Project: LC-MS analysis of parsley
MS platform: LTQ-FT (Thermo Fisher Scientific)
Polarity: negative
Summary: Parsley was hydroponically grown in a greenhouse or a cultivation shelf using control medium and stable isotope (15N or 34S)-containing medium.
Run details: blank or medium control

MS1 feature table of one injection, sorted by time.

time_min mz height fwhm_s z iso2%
0.41 650.030 1.1e3 11 - -
0.46 526.213 1.1e3 31 - -
0.46 690.650 7.7e2 25 - -
0.56 480.471 7.4e2 53 - -
0.70 581.630 9.2e2 11 - -
0.74 526.239 7.3e2 25 - -
0.79 581.619 1.3e3 37 - -
0.79 650.041 1.1e3 40 - -
0.79 526.226 1.1e3 37 - -
0.79 1381.311 8.7e2 28 - -
0.79 736.713 7.9e2 37 - -
0.83 613.929 9.0e2 31 - -
0.88 650.025 1.0e3 27 - -
0.92 581.612 1.0e3 15 - -
0.92 480.457 7.8e2 71 - -
0.97 650.050 1.2e3 17 - -
0.97 526.233 1.1e3 37 - -
0.97 613.938 9.0e2 9 - -
0.97 736.727 8.9e2 25 - -
1.29 649.995 1.1e3 52 - -
1.29 581.575 1.0e3 31 - -
1.29 613.898 7.4e2 28 - -
1.33 581.591 1.3e3 26 - -
1.33 526.202 1.0e3 23 - -
1.37 1381.202 7.8e2 21 - -
1.37 736.657 7.4e2 38 - -
1.37 480.431 7.0e2 22 - -
1.46 690.618 7.1e2 56 - -
1.54 581.600 1.1e3 24 - -
1.54 526.210 1.1e3 29 - -
1.54 650.020 9.6e2 19 - -
1.54 613.911 8.2e2 51 - -
1.54 690.649 7.2e2 49 - -
1.60 526.182 7.4e2 31 - -
1.76 650.009 1.1e3 20 - -
1.85 526.187 9.6e2 31 - -
1.90 526.201 1.2e3 18 - -
1.90 480.445 9.1e2 31 - -
1.90 1381.234 9.0e2 13 - -
1.90 552.510 7.0e2 20 - -
